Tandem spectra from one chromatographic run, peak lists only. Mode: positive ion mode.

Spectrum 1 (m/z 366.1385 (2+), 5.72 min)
major (>30%) at m/z 185.0419 / 186.0456 / 203.0520 / 204.0556 / 366.1406.
minor (<10%) at m/z 93.3950 / 119.7926 / 130.2631 / 227.1165 / 236.9149 / 281.6634 / 294.5259 / 328.1325 / 348.9630.

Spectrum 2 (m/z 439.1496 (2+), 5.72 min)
major (>30%) at m/z 357.1461.
moderate (10-30%) at m/z 98.9840.
minor (<10%) at m/z 89.7581 / 323.1149.

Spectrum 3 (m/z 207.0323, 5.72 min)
major (>30%) at m/z 60.0558 / 71.8903 / 81.0696 / 91.0540 / 109.1008 / 123.0806 / 147.1152 / 189.1635 / 207.0314.
moderate (10-30%) at m/z 57.0518.

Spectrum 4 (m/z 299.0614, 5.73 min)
major (>30%) at m/z 283.0482 / 285.0273.
moderate (10-30%) at m/z 73.0465 / 268.9957 / 299.0610.
minor (<10%) at m/z 72.0007 / 91.0573 / 91.9917 / 104.0681 / 141.1256 / 267.0177.

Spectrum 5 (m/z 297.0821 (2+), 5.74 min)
major (>30%) at m/z 299.0609.
moderate (10-30%) at m/z 283.0296.
minor (<10%) at m/z 281.0502.

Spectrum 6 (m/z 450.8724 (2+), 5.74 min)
major (>30%) at m/z 74.5127 / 78.4607 / 85.7903 / 95.0346 / 127.9229 / 192.3845 / 287.4699.

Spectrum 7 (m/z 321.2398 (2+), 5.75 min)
major (>30%) at m/z 98.9840 / 321.2389.
moderate (10-30%) at m/z 89.0593 / 109.1009 / 303.2299.
minor (<10%) at m/z 53.1748 / 55.7449 / 60.5222 / 62.9816 / 65.0074 / 77.5006 / 107.8255 / 236.2553 / 291.5609.

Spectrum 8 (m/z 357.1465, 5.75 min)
major (>30%) at m/z 357.1460.
minor (<10%) at m/z 95.0158 / 135.1444 / 162.2120 / 209.0779 / 242.0856 / 300.0580.

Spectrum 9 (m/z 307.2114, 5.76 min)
major (>30%) at m/z 164.9204.
moderate (10-30%) at m/z 64.9772 / 107.8883 / 171.0134 / 239.1131.
minor (<10%) at m/z 75.0769 / 111.0309.

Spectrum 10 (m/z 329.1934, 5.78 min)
major (>30%) at m/z 98.9839 / 209.0960.
minor (<10%) at m/z 81.0700 / 123.0405 / 131.0482 / 181.0833.

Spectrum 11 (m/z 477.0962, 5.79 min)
major (>30%) at m/z 164.9202 / 357.1459.
minor (<10%) at m/z 62.9491 / 170.9434 / 224.8777 / 232.0146 / 284.0882.

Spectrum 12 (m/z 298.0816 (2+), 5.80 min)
major (>30%) at m/z 300.0616.
moderate (10-30%) at m/z 284.0306.
minor (<10%) at m/z 282.0508.

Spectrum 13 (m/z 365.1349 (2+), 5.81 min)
major (>30%) at m/z 185.0418 / 203.0522.

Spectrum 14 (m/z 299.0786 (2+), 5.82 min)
major (>30%) at m/z 301.0587.
moderate (10-30%) at m/z 285.0270.
minor (<10%) at m/z 283.0484.

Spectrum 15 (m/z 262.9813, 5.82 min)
major (>30%) at m/z 104.9920.
moderate (10-30%) at m/z 164.9200.
minor (<10%) at m/z 142.9382 / 245.2248.

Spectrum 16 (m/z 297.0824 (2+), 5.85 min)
major (>30%) at m/z 299.0609.
moderate (10-30%) at m/z 283.0297.
minor (<10%) at m/z 281.0501.

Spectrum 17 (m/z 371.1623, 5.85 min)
major (>30%) at m/z 371.1612.
minor (<10%) at m/z 100.1328 / 120.9208 / 129.0543 / 242.9918 / 245.1606 / 332.8564 / 354.8351.

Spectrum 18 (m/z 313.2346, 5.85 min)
major (>30%) at m/z 313.2345.
moderate (10-30%) at m/z 299.0614.
minor (<10%) at m/z 62.9818 / 76.0920 / 83.0850 / 91.0540 / 95.0854 / 138.9334 / 272.2978 / 281.0510.

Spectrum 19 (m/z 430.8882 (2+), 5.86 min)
major (>30%) at m/z 98.9840.
moderate (10-30%) at m/z 208.9525.
minor (<10%) at m/z 74.9993 / 210.9498.

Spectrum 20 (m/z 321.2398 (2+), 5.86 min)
major (>30%) at m/z 98.9838 / 321.2386.
moderate (10-30%) at m/z 80.9475 / 89.4089 / 122.8740 / 164.9206 / 195.6763 / 219.9669 / 331.0551.
minor (<10%) at m/z 81.3560 / 83.1945 / 102.9484 / 105.1403 / 115.0488.

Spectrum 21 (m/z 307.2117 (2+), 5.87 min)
major (>30%) at m/z 164.9202.
moderate (10-30%) at m/z 171.0140 / 239.1125.
minor (<10%) at m/z 59.5557 / 59.8735 / 64.9773 / 85.3490 / 93.3151 / 97.5436 / 106.7901 / 109.3116 / 109.6428 / 116.1177 / 153.0031.

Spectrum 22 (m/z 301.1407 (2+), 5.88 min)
major (>30%) at m/z 301.1402 / 303.0564.
moderate (10-30%) at m/z 62.9818 / 105.8635 / 164.9200.
minor (<10%) at m/z 56.0183 / 72.1905 / 100.8098 / 169.4768 / 316.1118.

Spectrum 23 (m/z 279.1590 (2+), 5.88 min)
major (>30%) at m/z 149.0230.
moderate (10-30%) at m/z 57.0700.

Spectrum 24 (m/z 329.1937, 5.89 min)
major (>30%) at m/z 98.9840.
moderate (10-30%) at m/z 329.1956.
minor (<10%) at m/z 52.0531 / 54.9494 / 64.9212 / 102.0852 / 164.9208 / 174.9917 / 183.0624 / 280.0313.

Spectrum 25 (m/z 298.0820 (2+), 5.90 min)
major (>30%) at m/z 300.0615.
moderate (10-30%) at m/z 284.0303.
minor (<10%) at m/z 282.0507.

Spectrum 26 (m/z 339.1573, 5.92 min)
major (>30%) at m/z 142.9383 / 339.1567.
moderate (10-30%) at m/z 164.9202.
minor (<10%) at m/z 68.9146 / 74.0866 / 174.0809.

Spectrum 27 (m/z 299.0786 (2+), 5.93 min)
major (>30%) at m/z 301.0585.
moderate (10-30%) at m/z 285.0274.
minor (<10%) at m/z 268.9969 / 283.0485.

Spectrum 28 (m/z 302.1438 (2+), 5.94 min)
major (>30%) at m/z 302.1444.
moderate (10-30%) at m/z 57.3706 / 70.4418 / 151.6157 / 152.5206.
minor (<10%) at m/z 53.1275 / 53.7152 / 53.8788 / 58.5779 / 59.9006 / 64.2145.

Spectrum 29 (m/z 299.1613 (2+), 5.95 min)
major (>30%) at m/z 301.0587.
moderate (10-30%) at m/z 283.0485 / 285.0279.
minor (<10%) at m/z 57.0700.

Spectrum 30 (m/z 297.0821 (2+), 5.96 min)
major (>30%) at m/z 299.0610.
moderate (10-30%) at m/z 283.0298.
minor (<10%) at m/z 281.0502.

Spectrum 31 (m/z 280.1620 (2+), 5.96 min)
major (>30%) at m/z 149.0231 / 150.0264.
moderate (10-30%) at m/z 57.0700.

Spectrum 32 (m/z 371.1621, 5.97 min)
major (>30%) at m/z 371.1617.
minor (<10%) at m/z 53.8937 / 129.0544 / 167.8472 / 268.2627.

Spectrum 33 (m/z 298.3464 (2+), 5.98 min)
major (>30%) at m/z 298.3461 / 300.0616.
moderate (10-30%) at m/z 284.0302.
minor (<10%) at m/z 282.0506.

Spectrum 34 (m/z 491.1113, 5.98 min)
major (>30%) at m/z 164.9201 / 371.1616.
minor (<10%) at m/z 129.9513.

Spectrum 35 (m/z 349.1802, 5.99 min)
major (>30%) at m/z 57.0701 / 69.0621 / 88.9776 / 121.0663 / 144.0984 / 149.0228 / 215.7536 / 216.1546 / 272.7590.

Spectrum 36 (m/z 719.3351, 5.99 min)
major (>30%) at m/z 371.1616.
minor (<10%) at m/z 719.3275.

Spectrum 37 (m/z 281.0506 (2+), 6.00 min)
major (>30%) at m/z 299.0610.
moderate (10-30%) at m/z 281.0500 / 283.0298.
minor (<10%) at m/z 266.9984.

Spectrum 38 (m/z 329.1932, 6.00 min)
major (>30%) at m/z 98.9840.
minor (<10%) at m/z 91.9985 / 94.0852 / 95.9064 / 123.0415 / 124.0391 / 164.9207 / 174.9905 / 197.0781 / 203.0417 / 209.8374 / 255.1210 / 329.1937.

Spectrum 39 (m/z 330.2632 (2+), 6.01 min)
major (>30%) at m/z 270.2422.
moderate (10-30%) at m/z 87.0439 / 88.0755 / 148.0967 / 227.2004.
minor (<10%) at m/z 130.0862.

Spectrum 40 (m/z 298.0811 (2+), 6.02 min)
major (>30%) at m/z 300.0616.
moderate (10-30%) at m/z 282.0500 / 284.0304.

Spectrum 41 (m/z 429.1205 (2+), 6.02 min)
major (>30%) at m/z 98.9838 / 371.1616.
moderate (10-30%) at m/z 80.9478 / 208.9521.

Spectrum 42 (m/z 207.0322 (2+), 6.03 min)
major (>30%) at m/z 151.0280 / 225.0424.
moderate (10-30%) at m/z 150.0264 / 227.0216.

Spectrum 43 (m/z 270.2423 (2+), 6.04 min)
major (>30%) at m/z 270.2419.
minor (<10%) at m/z 51.4195 / 52.5705 / 53.6057 / 60.3637 / 62.7703 / 94.6737 / 96.2096 / 103.2341 / 104.9921 / 109.5959 / 171.3957 / 190.5839 / 234.4745.

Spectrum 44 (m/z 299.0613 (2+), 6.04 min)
major (>30%) at m/z 301.0586.
moderate (10-30%) at m/z 283.0469 / 285.0273.
minor (<10%) at m/z 57.0699 / 299.0619.

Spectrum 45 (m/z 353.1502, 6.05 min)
major (>30%) at m/z 271.2463 / 353.1513.
moderate (10-30%) at m/z 209.0779 / 270.2406 / 293.8138.
minor (<10%) at m/z 59.9979 / 107.0849.

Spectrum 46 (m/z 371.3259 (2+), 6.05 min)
major (>30%) at m/z 268.2628.

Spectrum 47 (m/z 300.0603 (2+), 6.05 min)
major (>30%) at m/z 302.0593.
moderate (10-30%) at m/z 286.0268.
minor (<10%) at m/z 94.2410 / 104.0707 / 126.2695 / 172.9456 / 180.9655 / 185.6447 / 219.8990 / 250.3898 / 284.0515 / 300.0613 / 305.6656.

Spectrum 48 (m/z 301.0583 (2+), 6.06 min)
major (>30%) at m/z 98.1226 / 221.6200 / 303.0567.
moderate (10-30%) at m/z 85.8479 / 91.3813 / 120.4179.

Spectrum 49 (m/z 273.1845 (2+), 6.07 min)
major (>30%) at m/z 255.1735 / 273.1850.
moderate (10-30%) at m/z 130.1588.
minor (<10%) at m/z 62.9818 / 118.0482 / 189.1126 / 240.1515 / 255.1990.

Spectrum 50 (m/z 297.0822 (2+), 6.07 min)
major (>30%) at m/z 299.0609.
moderate (10-30%) at m/z 281.0501 / 283.0297.

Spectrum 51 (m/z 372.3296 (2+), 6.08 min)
major (>30%) at m/z 269.2663.
moderate (10-30%) at m/z 268.2628.
minor (<10%) at m/z 91.0573.

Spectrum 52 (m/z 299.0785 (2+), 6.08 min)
major (>30%) at m/z 301.0586.
moderate (10-30%) at m/z 283.0488 / 285.0277.

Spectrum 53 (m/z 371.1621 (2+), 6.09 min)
major (>30%) at m/z 268.2628.
moderate (10-30%) at m/z 371.1619.
minor (<10%) at m/z 91.0572 / 285.0092.

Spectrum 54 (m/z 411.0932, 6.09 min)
major (>30%) at m/z 411.0924.
moderate (10-30%) at m/z 62.9817.
minor (<10%) at m/z 55.0610 / 57.0700 / 69.0446 / 95.0853 / 121.0084 / 174.0518 / 302.9612 / 304.1497.

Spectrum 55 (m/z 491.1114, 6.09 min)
major (>30%) at m/z 164.9201 / 371.1612.
minor (<10%) at m/z 59.8941 / 68.9162 / 116.9519 / 210.0095 / 303.2917 / 314.2755.

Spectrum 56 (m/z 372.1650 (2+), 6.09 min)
major (>30%) at m/z 268.2628 / 269.2662.
moderate (10-30%) at m/z 91.0572 / 286.0095 / 372.1647.
minor (<10%) at m/z 73.0467 / 285.0100.

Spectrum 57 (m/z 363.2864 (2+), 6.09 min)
major (>30%) at m/z 57.0700 / 149.0232 / 363.2854.
moderate (10-30%) at m/z 104.9919 / 164.9199 / 251.4107 / 344.2324.
minor (<10%) at m/z 75.1125 / 89.4401 / 150.2926 / 151.6403 / 215.4707 / 265.7869 / 352.2446.

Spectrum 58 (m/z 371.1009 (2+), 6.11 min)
major (>30%) at m/z 268.2628.
moderate (10-30%) at m/z 91.0572 / 285.0089.
minor (<10%) at m/z 73.0466.

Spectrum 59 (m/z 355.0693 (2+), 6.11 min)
major (>30%) at m/z 73.0467 / 91.0571 / 285.0093.
moderate (10-30%) at m/z 91.9920 / 102.9571 / 109.1019 / 355.0683.
minor (<10%) at m/z 51.5925 / 51.6949 / 53.9445 / 92.6830 / 105.3524 / 126.3504 / 188.8367.

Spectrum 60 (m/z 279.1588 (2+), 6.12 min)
major (>30%) at m/z 149.0231.
minor (<10%) at m/z 57.0700.

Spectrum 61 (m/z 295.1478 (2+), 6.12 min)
major (>30%) at m/z 217.1007.
moderate (10-30%) at m/z 91.0540 / 295.1468.
minor (<10%) at m/z 191.0853 / 202.0776.

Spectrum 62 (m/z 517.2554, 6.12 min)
major (>30%) at m/z 517.2551.
moderate (10-30%) at m/z 62.8854 / 67.9829 / 89.0859 / 108.9762 / 179.1828 / 181.7841 / 506.7363.
minor (<10%) at m/z 61.9028.

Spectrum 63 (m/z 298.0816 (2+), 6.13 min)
major (>30%) at m/z 300.0617.
moderate (10-30%) at m/z 284.0303.
minor (<10%) at m/z 282.0502.

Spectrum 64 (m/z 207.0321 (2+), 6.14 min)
major (>30%) at m/z 225.0424.
moderate (10-30%) at m/z 91.0540 / 227.0217.

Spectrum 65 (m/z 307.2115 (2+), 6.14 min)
major (>30%) at m/z 164.9203.
moderate (10-30%) at m/z 171.0143.
minor (<10%) at m/z 52.2435 / 55.0369 / 55.8453 / 56.1794 / 58.7829 / 60.1719 / 60.3599 / 105.2349 / 144.2431 / 170.2012 / 214.8969 / 239.1127.

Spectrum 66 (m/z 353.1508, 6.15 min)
major (>30%) at m/z 353.1508.
minor (<10%) at m/z 261.0717 / 309.8024 / 344.2299.

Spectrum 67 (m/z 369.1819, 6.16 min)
major (>30%) at m/z 216.9819 / 369.1837.
moderate (10-30%) at m/z 209.0783 / 302.3678 / 324.3231 / 326.3302.

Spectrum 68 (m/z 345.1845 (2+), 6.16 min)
major (>30%) at m/z 104.9921 / 131.0853.
moderate (10-30%) at m/z 91.0541 / 105.0332 / 105.0698 / 133.0646 / 147.0803.
minor (<10%) at m/z 117.0699 / 129.0699 / 145.0646 / 209.0959 / 223.1112 / 233.1323 / 262.9812.

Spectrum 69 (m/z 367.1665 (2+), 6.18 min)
major (>30%) at m/z 203.0522 / 205.0571 / 214.9850 / 230.9795 / 232.9955 / 367.1634.
moderate (10-30%) at m/z 60.3903 / 100.7492 / 164.9199 / 216.9654 / 218.9811 / 234.9763 / 248.9914 / 285.0636.

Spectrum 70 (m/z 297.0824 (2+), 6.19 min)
major (>30%) at m/z 299.0609.
moderate (10-30%) at m/z 283.0298.
minor (<10%) at m/z 266.9984 / 281.0501.

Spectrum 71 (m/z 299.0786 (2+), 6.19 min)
major (>30%) at m/z 301.0586.
moderate (10-30%) at m/z 283.0485 / 285.0277.
minor (<10%) at m/z 268.9961.

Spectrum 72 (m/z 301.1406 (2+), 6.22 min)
major (>30%) at m/z 164.9205 / 301.1405 / 303.0576.
moderate (10-30%) at m/z 52.2565 / 62.9815 / 67.7982 / 73.2160 / 76.3366 / 154.1643 / 165.9777 / 237.8578 / 275.9742 / 287.0264 / 288.6950.

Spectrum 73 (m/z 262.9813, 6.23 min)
major (>30%) at m/z 104.9921.
moderate (10-30%) at m/z 164.9201.
minor (<10%) at m/z 142.9386.

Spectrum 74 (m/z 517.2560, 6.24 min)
major (>30%) at m/z 517.2542.
minor (<10%) at m/z 65.9187 / 203.8212 / 282.1900 / 300.9918 / 350.3305.

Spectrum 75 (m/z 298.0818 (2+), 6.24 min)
major (>30%) at m/z 300.0615.
moderate (10-30%) at m/z 282.0511 / 284.0305.

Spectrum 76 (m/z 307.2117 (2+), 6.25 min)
major (>30%) at m/z 164.9202.
moderate (10-30%) at m/z 171.0136.
minor (<10%) at m/z 59.1440 / 62.8603 / 63.5406 / 69.2486 / 88.4810 / 91.9915 / 118.3235 / 156.8325 / 222.7668 / 231.8512.

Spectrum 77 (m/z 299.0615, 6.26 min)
major (>30%) at m/z 283.0490 / 285.0280 / 299.0611.
moderate (10-30%) at m/z 73.0469 / 91.0572 / 268.9957.
minor (<10%) at m/z 71.9425 / 95.0860 / 213.1922 / 227.0399 / 267.0187.

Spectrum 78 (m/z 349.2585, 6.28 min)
major (>30%) at m/z 55.1408 / 55.5616 / 65.3853 / 86.7593 / 149.0234 / 202.5353 / 205.5356 / 258.2576.

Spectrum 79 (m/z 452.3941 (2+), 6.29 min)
major (>30%) at m/z 89.0596 / 133.0858 / 311.2580.
moderate (10-30%) at m/z 57.0700 / 71.0855 / 83.0854 / 85.1012 / 457.6080.
minor (<10%) at m/z 147.3726 / 173.0073 / 174.5471 / 239.1500 / 248.5896 / 260.3572.

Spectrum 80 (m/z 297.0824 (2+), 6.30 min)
major (>30%) at m/z 299.0611.
moderate (10-30%) at m/z 281.0503 / 283.0299.

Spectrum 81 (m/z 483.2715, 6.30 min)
major (>30%) at m/z 483.2715.
moderate (10-30%) at m/z 72.0214 / 222.7560 / 225.2329 / 295.8934.

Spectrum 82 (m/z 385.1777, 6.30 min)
major (>30%) at m/z 385.1781.
minor (<10%) at m/z 59.9410 / 64.9667 / 68.0621 / 123.0411 / 128.9367 / 132.9542 / 151.9777 / 164.9200 / 237.0418 / 255.1199 / 267.2653 / 277.9814.

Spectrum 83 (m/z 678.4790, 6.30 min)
major (>30%) at m/z 71.0858 / 89.0595 / 133.0855 / 184.0735 / 291.2325 / 431.5105 / 442.3884.
moderate (10-30%) at m/z 87.0441 / 294.8471 / 303.1663 / 356.2392.

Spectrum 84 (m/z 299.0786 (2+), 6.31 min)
major (>30%) at m/z 301.0586.
moderate (10-30%) at m/z 283.0474 / 285.0272.
minor (<10%) at m/z 268.9964.

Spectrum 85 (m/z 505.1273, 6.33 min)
major (>30%) at m/z 164.9202 / 385.1772.
minor (<10%) at m/z 119.0636 / 183.9923 / 202.9790 / 219.7451 / 234.0423 / 355.1826.

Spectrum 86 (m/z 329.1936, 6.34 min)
major (>30%) at m/z 98.9840 / 268.2624.
moderate (10-30%) at m/z 329.1972.
minor (<10%) at m/z 174.9919 / 181.0836 / 183.0629 / 255.1197.

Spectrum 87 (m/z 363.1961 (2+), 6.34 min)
major (>30%) at m/z 57.0700 / 149.0228.
moderate (10-30%) at m/z 112.5908 / 138.0129 / 197.1954.
minor (<10%) at m/z 53.6795 / 57.8285 / 58.4465 / 103.4484 / 109.5981.

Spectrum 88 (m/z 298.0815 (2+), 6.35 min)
major (>30%) at m/z 300.0616.
moderate (10-30%) at m/z 284.0305.
minor (<10%) at m/z 267.9990 / 282.0509.

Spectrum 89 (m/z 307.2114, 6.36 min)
major (>30%) at m/z 164.9200 / 171.0137.
moderate (10-30%) at m/z 174.0203.
minor (<10%) at m/z 72.0667 / 73.0644 / 90.0694 / 188.8491.

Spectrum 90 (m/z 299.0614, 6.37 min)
major (>30%) at m/z 283.0485 / 285.0274 / 299.0634.
moderate (10-30%) at m/z 91.0571 / 268.9955.
minor (<10%) at m/z 57.0699 / 73.0462 / 76.0241 / 227.0389 / 267.0199 / 273.2383 / 282.1428 / 284.0291.

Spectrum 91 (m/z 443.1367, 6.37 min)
major (>30%) at m/z 385.1768.
moderate (10-30%) at m/z 80.9477.
minor (<10%) at m/z 60.9665 / 87.8612 / 143.8236 / 215.2495 / 215.7526 / 298.3595.

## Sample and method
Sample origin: Homo sapiens
Mass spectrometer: Thermo Q Exactive Orbitrap
Genotype: wild type
Material: lung cancer cells
Strain: A549
Method: reversed phase C18, positive mode
Time: 24 hours
Sample: treatment: 10pc FBS and [U-13C6] glucose
Dataset: Compare lipid homeostasis in two distinct non-small cell lung cancer cell lines
